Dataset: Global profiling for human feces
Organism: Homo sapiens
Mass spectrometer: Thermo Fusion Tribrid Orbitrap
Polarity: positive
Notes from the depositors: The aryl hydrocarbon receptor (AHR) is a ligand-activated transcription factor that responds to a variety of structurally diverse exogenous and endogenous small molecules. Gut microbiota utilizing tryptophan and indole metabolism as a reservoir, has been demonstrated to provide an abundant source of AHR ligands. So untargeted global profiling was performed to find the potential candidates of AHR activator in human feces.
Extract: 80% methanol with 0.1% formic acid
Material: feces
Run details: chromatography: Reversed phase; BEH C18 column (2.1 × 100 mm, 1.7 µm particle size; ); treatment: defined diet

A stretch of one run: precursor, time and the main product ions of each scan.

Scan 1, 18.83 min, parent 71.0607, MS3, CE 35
m/z = 71.0607,56.0373,55.0296,61.1831,62.9875
INTENSITY = 1.000,0.553,0.484,0.277,0.270

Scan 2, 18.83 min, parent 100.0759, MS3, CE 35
m/z = 100.0757,56.0500
INTENSITY = 1.000,0.367

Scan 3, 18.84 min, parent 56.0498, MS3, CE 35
m/z = 56.0500,53.6902
INTENSITY = 1.000,0.664

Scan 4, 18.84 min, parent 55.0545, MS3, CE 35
m/z = 52.2005,52.4962,51.1393,51.4593,53.0969
INTENSITY = 1.000,0.834,0.750,0.661,0.626

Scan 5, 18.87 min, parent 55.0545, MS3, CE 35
m/z = 50.0783
INTENSITY = 1.000

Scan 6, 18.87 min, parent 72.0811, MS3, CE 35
m/z = 72.0811,57.0575,56.0504
INTENSITY = 1.000,0.691,0.308

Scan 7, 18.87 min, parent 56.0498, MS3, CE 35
m/z = 52.7453,54.3766,51.6014,53.8587
INTENSITY = 1.000,0.891,0.838,0.822

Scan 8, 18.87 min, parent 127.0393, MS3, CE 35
m/z = 127.0393,78.3609,95.9465
INTENSITY = 1.000,0.225,0.190

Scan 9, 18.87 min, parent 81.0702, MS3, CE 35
m/z = 55.6867,53.1390,76.4434,60.6285,72.0883,50.7566,71.6914,51.0486,69.0838,67.0568,67.5087,66.5327,78.1966,52.0557,56.4760,59.4824,59.5171,55.7798,57.8636
INTENSITY = 1.000,0.958,0.913,0.909,0.909,0.895,0.880,0.877,0.862,0.861,0.849,0.833,0.827,0.825,0.820,0.804,0.773,0.769,0.713

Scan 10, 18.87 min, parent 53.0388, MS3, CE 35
m/z = 50.9741,50.9855
INTENSITY = 1.000,0.813

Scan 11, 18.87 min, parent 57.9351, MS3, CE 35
m/z = 57.9351,51.7805,50.0491,52.5461,50.5605,50.2792
INTENSITY = 1.000,0.397,0.374,0.352,0.346,0.332

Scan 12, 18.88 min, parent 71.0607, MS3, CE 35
m/z = 71.0608,55.0296,56.0371
INTENSITY = 1.000,0.561,0.453

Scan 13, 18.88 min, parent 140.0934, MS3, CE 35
m/z = 71.0606,140.0926,111.6445,77.8503
INTENSITY = 1.000,0.798,0.721,0.670

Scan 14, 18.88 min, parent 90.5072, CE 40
m/z = 57.9351,72.0811,56.9651,60.0450
INTENSITY = 1.000,0.388,0.255,0.085

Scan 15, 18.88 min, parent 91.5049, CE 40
m/z = 59.9305,89.0022,56.1267,68.0646
INTENSITY = 1.000,0.405,0.208,0.191

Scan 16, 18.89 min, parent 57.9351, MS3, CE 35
m/z = 51.6271,55.7051,57.9350,51.8684,53.0565,50.7975,51.5331,53.4167,53.4097
INTENSITY = 1.000,0.996,0.963,0.960,0.927,0.911,0.885,0.857,0.790

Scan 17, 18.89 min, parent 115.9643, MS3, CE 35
m/z = 81.7355,54.1270
INTENSITY = 1.000,0.843

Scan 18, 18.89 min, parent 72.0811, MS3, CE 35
m/z = 56.8008,64.9730
INTENSITY = 1.000,0.958

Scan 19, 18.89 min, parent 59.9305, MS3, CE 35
m/z = 54.0489,50.4677,57.4368,52.5545,58.1231,50.4765,50.9840
INTENSITY = 1.000,0.976,0.968,0.963,0.891,0.838,0.750

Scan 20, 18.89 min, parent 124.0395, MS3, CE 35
m/z = 124.0394,80.0495,78.0341,96.0444,73.8900,57.3455,71.3238,65.6097,71.6277
INTENSITY = 1.000,0.372,0.356,0.111,0.105,0.100,0.098,0.096,0.088

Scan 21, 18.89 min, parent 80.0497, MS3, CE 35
m/z = 80.0496,53.0390
INTENSITY = 1.000,0.172

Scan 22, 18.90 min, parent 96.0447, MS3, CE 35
m/z = 96.0445,78.0347
INTENSITY = 1.000,0.114

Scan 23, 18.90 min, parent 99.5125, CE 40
m/z = 57.0451,53.9135
INTENSITY = 1.000,0.878

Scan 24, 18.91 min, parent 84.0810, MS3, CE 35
m/z = 84.0811,56.0497,55.0547
INTENSITY = 1.000,0.616,0.075

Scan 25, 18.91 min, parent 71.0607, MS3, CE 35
m/z = 71.0607,56.0372,63.8306,55.1975,57.2643
INTENSITY = 1.000,0.364,0.268,0.242,0.241

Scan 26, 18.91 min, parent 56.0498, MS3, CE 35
m/z = 51.0914,51.0860,51.4433,50.7021
INTENSITY = 1.000,0.827,0.742,0.715

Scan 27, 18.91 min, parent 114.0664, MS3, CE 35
m/z = 61.9051,60.0119,89.6802,75.5358,72.6654,50.0454,67.3291,54.1869,74.5957,76.6924,88.9551,97.7348,59.0350,86.9052,59.0420,107.1849,105.3737,95.1308,101.5371,99.2330,63.7108,63.2110
INTENSITY = 1.000,0.946,0.944,0.902,0.856,0.845,0.843,0.819,0.815,0.800,0.779,0.769,0.768,0.763,0.746,0.737,0.736,0.732,0.726,0.711,0.709,0.703

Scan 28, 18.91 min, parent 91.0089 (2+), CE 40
m/z = 57.9351,56.9651,115.9644,88.0046,116.9721,98.9619,74.9380,67.5101,60.0447,133.9754,58.5049,178.2732,148.1745,76.5154,97.9537,114.1369,68.5371,72.4575,52.1308
INTENSITY = 1.000,0.861,0.681,0.355,0.258,0.247,0.247,0.242,0.153,0.150,0.149,0.131,0.115,0.113,0.112,0.106,0.090,0.087,0.081

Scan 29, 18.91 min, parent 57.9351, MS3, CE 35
m/z = 57.9356,54.9095,52.9051,52.3927,52.1980
INTENSITY = 1.000,0.625,0.604,0.534,0.465

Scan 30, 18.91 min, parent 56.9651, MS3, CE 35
m/z = 56.9649,51.6576
INTENSITY = 1.000,0.583

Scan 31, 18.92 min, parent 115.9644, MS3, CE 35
m/z = 74.9379,101.3374,108.2232,82.1198,77.4962,70.8518
INTENSITY = 1.000,0.468,0.442,0.428,0.419,0.407

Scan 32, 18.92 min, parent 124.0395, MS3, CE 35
m/z = 124.0396,80.0497,78.0344,96.0445,98.0611,54.0751
INTENSITY = 1.000,0.472,0.273,0.153,0.087,0.078

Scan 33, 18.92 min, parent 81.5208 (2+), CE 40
m/z = 56.9651,76.5154,88.0234,85.5208,97.0288,99.5314,67.5102,79.0184,53.0390,95.0313,83.5236,79.0541,75.4761,94.3909
INTENSITY = 1.000,0.330,0.268,0.166,0.073,0.053,0.037,0.025,0.017,0.016,0.015,0.011,0.011,0.010

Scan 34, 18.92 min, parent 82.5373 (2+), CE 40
m/z = 56.9650,67.5101,153.7740,139.4495,104.6397
INTENSITY = 1.000,0.266,0.190,0.186,0.177

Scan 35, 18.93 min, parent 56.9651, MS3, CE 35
m/z = 56.9649
INTENSITY = 1.000

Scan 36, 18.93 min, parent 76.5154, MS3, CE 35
m/z = 69.7045,70.9390
INTENSITY = 1.000,0.846

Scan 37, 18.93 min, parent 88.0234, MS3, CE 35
m/z = 66.5696,52.1406,52.8147
INTENSITY = 1.000,0.832,0.803

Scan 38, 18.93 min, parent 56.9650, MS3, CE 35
m/z = 51.7677,55.2321
INTENSITY = 1.000,0.820

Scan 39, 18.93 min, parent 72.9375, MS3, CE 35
m/z = 72.9372,58.7181,55.0043,59.8809,64.2968,52.6098,50.5473,68.0983,59.6217,65.6655,63.8615,60.8441
INTENSITY = 1.000,0.969,0.951,0.947,0.881,0.879,0.876,0.861,0.848,0.808,0.729,0.715

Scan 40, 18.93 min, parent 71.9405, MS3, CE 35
m/z = 62.6024,64.8732,63.7849,62.5957,59.0196,61.5724,54.3389,55.9549,65.0250,50.0823,63.2542,62.6902,69.3767
INTENSITY = 1.000,0.960,0.952,0.917,0.870,0.847,0.825,0.816,0.814,0.803,0.802,0.784,0.740

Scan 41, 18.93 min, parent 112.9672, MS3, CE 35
m/z = 94.3940,53.2667,89.4000,60.4347
INTENSITY = 1.000,0.960,0.923,0.897

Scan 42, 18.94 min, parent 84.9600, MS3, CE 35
m/z = 56.9650,84.9600
INTENSITY = 1.000,0.170

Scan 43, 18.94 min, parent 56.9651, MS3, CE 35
m/z = 56.9651,51.1927,52.5765,52.8080,52.0644,52.4256
INTENSITY = 1.000,0.062,0.058,0.054,0.051,0.049

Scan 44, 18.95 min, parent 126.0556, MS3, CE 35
m/z = 84.9189,106.2414,114.2226,106.4134,60.7804,50.9354,112.5490,91.8013,64.6269,77.4326,102.3018,95.9413,69.2201,92.4107,65.5537,114.3616,84.3482,94.0458,93.0573,54.1123,83.8715
INTENSITY = 1.000,0.915,0.910,0.874,0.862,0.858,0.856,0.829,0.814,0.803,0.803,0.797,0.792,0.785,0.781,0.775,0.774,0.772,0.755,0.749,0.723

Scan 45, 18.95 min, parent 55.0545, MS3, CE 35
m/z = 50.6636
INTENSITY = 1.000

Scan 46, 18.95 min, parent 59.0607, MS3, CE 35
m/z = 54.6547,53.1625,53.7727,50.6447,53.7628,53.7568
INTENSITY = 1.000,0.922,0.902,0.786,0.732,0.700

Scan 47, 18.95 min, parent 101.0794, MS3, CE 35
m/z = 91.5197,63.3049,93.5990,56.9578,69.4412,94.2073,63.6748,60.4669,82.7574,58.9513,51.7977,72.2287,65.1282,72.4677,77.8280,85.8555,84.0829,88.9683
INTENSITY = 1.000,0.841,0.709,0.706,0.699,0.698,0.691,0.687,0.686,0.685,0.684,0.677,0.672,0.668,0.663,0.662,0.652,0.626

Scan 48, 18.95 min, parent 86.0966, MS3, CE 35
m/z = 71.4026,75.3075,71.1982,84.0002,59.1823,65.5211,66.7665,68.7350,55.9840,71.1397,70.9132,68.1743,69.7597,68.0340,69.6354,66.8761,78.8737,62.1035,53.7867,73.2506,57.8907,51.0037
INTENSITY = 1.000,0.967,0.894,0.893,0.891,0.886,0.853,0.809,0.807,0.803,0.800,0.795,0.795,0.789,0.789,0.784,0.776,0.758,0.754,0.754,0.729,0.729

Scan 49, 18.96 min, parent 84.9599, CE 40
m/z = 56.9650,84.9602,68.0245,76.0688
INTENSITY = 1.000,0.240,0.139,0.104

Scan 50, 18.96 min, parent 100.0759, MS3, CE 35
m/z = 100.0757,56.0498,55.9158,74.7428
INTENSITY = 1.000,0.408,0.199,0.168

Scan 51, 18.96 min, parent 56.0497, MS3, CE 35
m/z = 51.8790,50.9159,52.0472,53.6210
INTENSITY = 1.000,0.893,0.807,0.749

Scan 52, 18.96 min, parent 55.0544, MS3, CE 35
m/z = 50.3723,52.7145
INTENSITY = 1.000,0.751

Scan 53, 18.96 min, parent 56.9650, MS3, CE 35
m/z = 56.9650,54.7485,53.1677
INTENSITY = 1.000,0.164,0.148

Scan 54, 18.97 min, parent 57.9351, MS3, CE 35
m/z = 50.2538,52.6635,56.0385
INTENSITY = 1.000,0.943,0.838

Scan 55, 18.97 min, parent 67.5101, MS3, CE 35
m/z = 64.0541,59.4803,62.1472,50.7525,60.0896,56.1411,50.9916,52.6194,51.1185,59.6968,56.1902
INTENSITY = 1.000,0.951,0.917,0.912,0.892,0.853,0.822,0.793,0.783,0.768,0.728

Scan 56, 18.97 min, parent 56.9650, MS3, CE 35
m/z = 56.9647,52.7467,50.1083,51.9349
INTENSITY = 1.000,0.909,0.815,0.776

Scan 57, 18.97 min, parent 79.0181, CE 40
m/z = 63.9979,52.5966,55.9998
INTENSITY = 1.000,0.863,0.801

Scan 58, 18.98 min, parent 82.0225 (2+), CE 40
m/z = 56.9651,58.5049,67.5101,70.0129,79.0182,76.5155,61.0075,59.0067
INTENSITY = 1.000,0.422,0.196,0.063,0.033,0.021,0.019,0.012

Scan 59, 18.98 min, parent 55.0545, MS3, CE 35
m/z = 50.8660,50.7829,50.7302
INTENSITY = 1.000,0.958,0.933

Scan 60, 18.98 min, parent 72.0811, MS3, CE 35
m/z = 72.0809,57.0577,55.0548
INTENSITY = 1.000,0.410,0.300

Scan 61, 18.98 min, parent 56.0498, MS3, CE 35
m/z = 56.0498,50.7052,54.4208,51.5635,50.3259
INTENSITY = 1.000,0.382,0.371,0.361,0.334

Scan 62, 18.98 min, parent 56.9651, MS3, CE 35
m/z = 56.9651,51.1111,54.9605,54.7342,53.5146,54.3136,54.7399,52.4572,50.7300
INTENSITY = 1.000,0.022,0.022,0.019,0.017,0.017,0.016,0.015,0.015

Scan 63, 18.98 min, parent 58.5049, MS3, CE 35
m/z = 56.9651,51.3471
INTENSITY = 1.000,0.179
